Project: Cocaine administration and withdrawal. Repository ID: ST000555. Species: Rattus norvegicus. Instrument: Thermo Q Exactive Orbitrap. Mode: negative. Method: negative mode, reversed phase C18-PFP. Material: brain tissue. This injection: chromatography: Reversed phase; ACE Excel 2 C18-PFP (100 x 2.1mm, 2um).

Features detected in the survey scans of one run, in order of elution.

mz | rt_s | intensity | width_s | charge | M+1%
325.3 | 292 | 1.7e4 | 2 | - | -
505.4 | 292 | 1.1e4 | 9 | - | -
453.3 | 292 | 8.3e3 | 3 | - | -
388.3 | 292 | 7.7e3 | 2 | - | -
392.3 | 292 | 6.9e3 | 4 | - | -
524.6 | 292 | 6.9e3 | 3 | 1 | 44
441.3 | 292 | 6.4e3 | 4 | - | -
337.3 | 292 | 2.7e4 | 2 | 1 | 28
693.6 | 292 | 1.7e4 | 3 | 1 | 40
762.4 | 292 | 1.1e4 | 3 | - | -
503.4 | 292 | 7.3e3 | 3 | - | -
197.1 | 292 | 6.6e3 | 3 | - | -
298.3 | 293 | 1.4e4 | 3 | - | -
239.2 | 293 | 9.2e3 | 4 | - | -
431.3 | 293 | 8.7e3 | 2 | - | -
915.2 | 293 | 7.2e3 | 2 | - | -
512.3 | 293 | 6.3e3 | 5 | - | -
455.4 | 293 | 3.4e4 | 2 | 1 | 34
287.2 | 293 | 3.2e4 | 2 | - | -
348.3 | 293 | 1.0e4 | 2 | - | -
394.3 | 293 | 9.2e3 | 3 | - | -
383.3 | 293 | 8.2e3 | 2 | - | -
481.3 | 293 | 6.4e3 | 3 | - | -
386.3 | 293 | 6.2e3 | 3 | - | -
397.3 | 294 | 4.1e4 | 2 | - | -
357.3 | 294 | 1.4e4 | 2 | - | -
491.3 | 294 | 6.4e3 | 3 | - | -
229.2 | 294 | 2.8e4 | 2 | 1 | 24
520.5 | 294 | 8.2e3 | 3 | - | -
380.4 | 294 | 2.8e4 | 2 | - | -
381.3 | 294 | 2.7e4 | 2 | - | -
187.3 | 294 | 2.0e4 | 2 | - | -
195.1 | 294 | 1.9e4 | 2 | - | -
382.2 | 294 | 1.3e4 | 2 | - | -
938.9 | 294 | 1.1e4 | 2 | - | -
236.2 | 294 | 1.1e4 | 2 | - | -
823.3 | 294 | 9.6e3 | 2 | - | -
430.6 | 294 | 7.2e3 | 2 | - | -
281.1 | 295 | 1.5e4 | 2 | 1 | 32
115.0 | 295 | 1.1e4 | 89 | - | -
398.3 | 295 | 1.1e4 | 3 | - | -
762.9 | 295 | 9.7e3 | 2 | - | -
257.3 | 295 | 7.6e3 | 3 | - | -
311.3 | 295 | 2.4e4 | 6 | - | -
260.1 | 295 | 2.3e4 | 3 | - | -
347.1 | 295 | 7.4e3 | 8 | - | -
993.6 | 295 | 6.7e3 | 3 | - | -
171.1 | 296 | 5.6e4 | 2 | 1 | 18
297.2 | 296 | 2.0e4 | 3 | - | -
183.1 | 296 | 1.5e4 | 2 | - | -
535.4 | 296 | 1.4e4 | 2 | - | -
962.8 | 296 | 1.2e4 | 2 | - | -
940.5 | 296 | 1.1e4 | 3 | - | -
451.3 | 296 | 9.1e3 | 3 | - | -
391.2 | 296 | 6.7e3 | 9 | - | -
483.3 | 296 | 6.6e3 | 4 | - | -
263.2 | 296 | 6.3e3 | 4 | - | -
376.3 | 296 | 3.8e4 | 2 | 1 | 30
848.2 | 296 | 7.1e3 | 2 | - | -
390.3 | 296 | 6.5e3 | 4 | - | -
315.2 | 297 | 1.8e4 | 2 | - | -
342.2 | 297 | 1.0e4 | 4 | - | -
341.3 | 297 | 9.0e3 | 3 | - | -
250.2 | 297 | 2.2e4 | 2 | - | -
265.3 | 297 | 1.6e4 | 2 | - | -
251.0 | 297 | 8.6e3 | 4 | - | -
371.2 | 297 | 7.6e3 | 4 | - | -
477.2 | 297 | 6.4e3 | 5 | - | -
491.1 | 298 | 1.8e4 | 2 | - | -
253.2 | 298 | 1.5e4 | 3 | 1 | 28
327.3 | 298 | 1.4e4 | 3 | - | -
167.0 | 298 | 1.4e4 | 4 | - | -
406.4 | 298 | 8.0e3 | 3 | - | -
339.3 | 298 | 2.5e4 | 2 | - | -
319.3 | 298 | 2.1e4 | 2 | 1 | 24
457.3 | 298 | 9.9e3 | 2 | - | -
449.2 | 299 | 3.5e4 | 2 | 1 | 39
399.2 | 299 | 2.0e4 | 2 | - | -
309.3 | 299 | 1.5e4 | 7 | - | -
382.1 | 299 | 1.1e4 | 3 | - | -
344.3 | 299 | 1.1e4 | 4 | - | -
207.2 | 299 | 1.0e4 | 2 | - | -
358.3 | 299 | 7.6e3 | 2 | - | -
474.8 | 299 | 2.8e4 | 2 | - | -
369.0 | 299 | 1.8e4 | 2 | - | -
400.4 | 299 | 1.2e4 | 3 | - | -
604.3 | 299 | 7.4e3 | 3 | - | -
580.0 | 299 | 6.4e3 | 2 | - | -
312.3 | 299 | 6.2e3 | 6 | - | -
497.2 | 299 | 3.4e4 | 3 | 1 | 41
536.4 | 299 | 2.5e4 | 2 | 1 | 46
248.2 | 299 | 2.0e4 | 3 | - | -
519.3 | 299 | 1.9e4 | 3 | 1 | 48
475.3 | 299 | 1.7e4 | 4 | 1 | 48
325.3 | 299 | 1.6e4 | 4 | - | -
359.3 | 299 | 1.4e4 | 4 | - | -
277.2 | 299 | 1.4e4 | 2 | - | -
602.2 | 299 | 1.1e4 | 2 | 1 | 62
361.2 | 299 | 9.9e3 | 2 | - | -
249.1 | 299 | 8.2e3 | 4 | - | -
558.3 | 299 | 6.6e3 | 3 | - | -
422.2 | 300 | 6.2e4 | 2 | 1 | 23
343.3 | 300 | 3.5e4 | 2 | - | -
195.1 | 300 | 2.5e4 | 2 | 1 | 20
990.7 | 300 | 1.0e4 | 3 | - | -
486.4 | 300 | 8.3e3 | 4 | - | -
374.3 | 300 | 8.0e3 | 4 | - | -
583.4 | 300 | 6.8e3 | 4 | 1 | 60
663.5 | 300 | 6.5e3 | 2 | - | -
464.4 | 300 | 3.6e4 | 2 | 1 | 42
905.7 | 300 | 8.6e3 | 3 | 1 | 67
384.3 | 300 | 7.5e3 | 4 | - | -
960.6 | 300 | 6.4e3 | 3 | 1 | 51
505.2 | 301 | 1.9e4 | 2 | 1 | 35
935.5 | 301 | 1.3e4 | 3 | - | -
904.2 | 301 | 1.2e4 | 4 | - | -
574.7 | 301 | 1.2e4 | 4 | 1 | 56
445.4 | 301 | 1.2e4 | 2 | - | -
443.1 | 301 | 1.1e4 | 3 | - | -
895.5 | 301 | 1.0e4 | 3 | - | -
761.1 | 301 | 7.6e3 | 2 | - | -
354.3 | 301 | 6.6e3 | 7 | - | -
928.2 | 301 | 6.6e3 | 2 | - | -
257.3 | 301 | 3.1e4 | 2 | 1 | 29
943.3 | 301 | 3.0e4 | 2 | - | -
239.2 | 301 | 2.8e4 | 2 | - | -
429.3 | 301 | 2.7e4 | 2 | - | -
539.0 | 301 | 2.4e4 | 2 | 1 | 37
921.2 | 301 | 2.3e4 | 2 | 1 | 83
292.2 | 301 | 2.2e4 | 2 | - | -
513.1 | 301 | 1.9e4 | 2 | - | -
859.6 | 301 | 1.8e4 | 3 | 1 | 55
453.2 | 301 | 1.7e4 | 2 | 1 | 45
903.3 | 301 | 1.7e4 | 2 | 1 | 32
840.6 | 301 | 1.0e4 | 2 | - | -
524.3 | 301 | 8.4e3 | 5 | - | -
467.3 | 301 | 7.2e3 | 3 | - | -
945.4 | 301 | 6.5e3 | 3 | - | -
215.2 | 302 | 2.7e4 | 2 | - | -
313.3 | 302 | 1.9e4 | 6 | - | -
447.2 | 302 | 1.8e4 | 3 | 1 | 32
596.8 | 302 | 1.6e4 | 3 | 1 | 41
532.4 | 302 | 1.4e4 | 2 | 1 | 41
217.2 | 302 | 1.3e4 | 3 | - | -
618.9 | 302 | 1.0e4 | 2 | - | -
700.7 | 302 | 1.0e4 | 3 | - | -
490.4 | 302 | 1.0e4 | 4 | - | -
553.2 | 302 | 9.0e3 | 4 | - | -
854.8 | 302 | 8.4e3 | 5 | 1 | 77
631.3 | 302 | 7.2e3 | 4 | - | -
629.4 | 302 | 7.0e3 | 3 | - | -
554.3 | 302 | 6.3e3 | 3 | 1 | 56
279.2 | 302 | 5.2e4 | 2 | 1 | 23
341.3 | 302 | 5.1e4 | 2 | 1 | 21
211.2 | 302 | 3.1e4 | 2 | - | -
300.2 | 302 | 1.1e4 | 2 | - | -
127.1 | 302 | 8.5e3 | 3 | - | -
487.2 | 302 | 8.1e3 | 8 | - | -
334.4 | 302 | 8.0e3 | 6 | - | -
530.4 | 302 | 6.3e3 | 3 | - | -
899.4 | 302 | 6.2e3 | 4 | - | -
227.1 | 302 | 4.2e4 | 2 | 1 | 18
235.2 | 302 | 3.8e4 | 2 | 1 | 17
449.3 | 302 | 2.9e4 | 2 | 1 | 42
285.1 | 302 | 2.6e4 | 2 | - | -
298.9 | 302 | 2.5e4 | 2 | - | -
195.0 | 302 | 1.9e4 | 2 | - | -
266.4 | 302 | 1.3e4 | 3 | - | -
161.0 | 302 | 1.1e4 | 2 | - | -
511.3 | 302 | 8.4e3 | 3 | - | -
955.3 | 302 | 6.2e3 | 4 | - | -
607.4 | 303 | 2.3e4 | 3 | 1 | 57
531.4 | 303 | 2.1e4 | 3 | - | -
393.1 | 303 | 1.4e4 | 3 | - | -
509.3 | 303 | 1.2e4 | 2 | 1 | 45
643.3 | 303 | 9.3e3 | 3 | - | -
937.6 | 303 | 7.8e3 | 3 | - | -
387.3 | 303 | 6.7e3 | 6 | - | -
628.5 | 303 | 6.1e3 | 10 | - | -
392.5 | 303 | 1.2e4 | 3 | - | -
373.3 | 303 | 9.9e3 | 5 | - | -
326.6 | 303 | 9.6e3 | 3 | - | -
764.3 | 303 | 8.6e3 | 3 | - | -
961.4 | 303 | 6.7e3 | 4 | 1 | 78
561.4 | 303 | 6.3e3 | 6 | - | -
605.3 | 303 | 6.3e3 | 2 | - | -
316.2 | 304 | 3.7e4 | 4 | - | -
315.4 | 304 | 2.1e4 | 3 | - | -
274.0 | 304 | 1.0e4 | 2 | - | -
206.3 | 304 | 9.9e3 | 2 | - | -
358.3 | 304 | 7.7e3 | 4 | - | -
960.0 | 304 | 7.7e3 | 3 | - | -
386.3 | 304 | 7.3e3 | 5 | - | -
920.4 | 304 | 6.7e3 | 4 | - | -
352.5 | 304 | 6.2e3 | 3 | - | -
267.2 | 304 | 5.6e4 | 2 | - | -
353.2 | 304 | 1.5e4 | 5 | - | -
560.5 | 304 | 9.0e3 | 3 | - | -
459.4 | 304 | 8.9e3 | 4 | - | -
349.3 | 304 | 8.5e3 | 2 | - | -
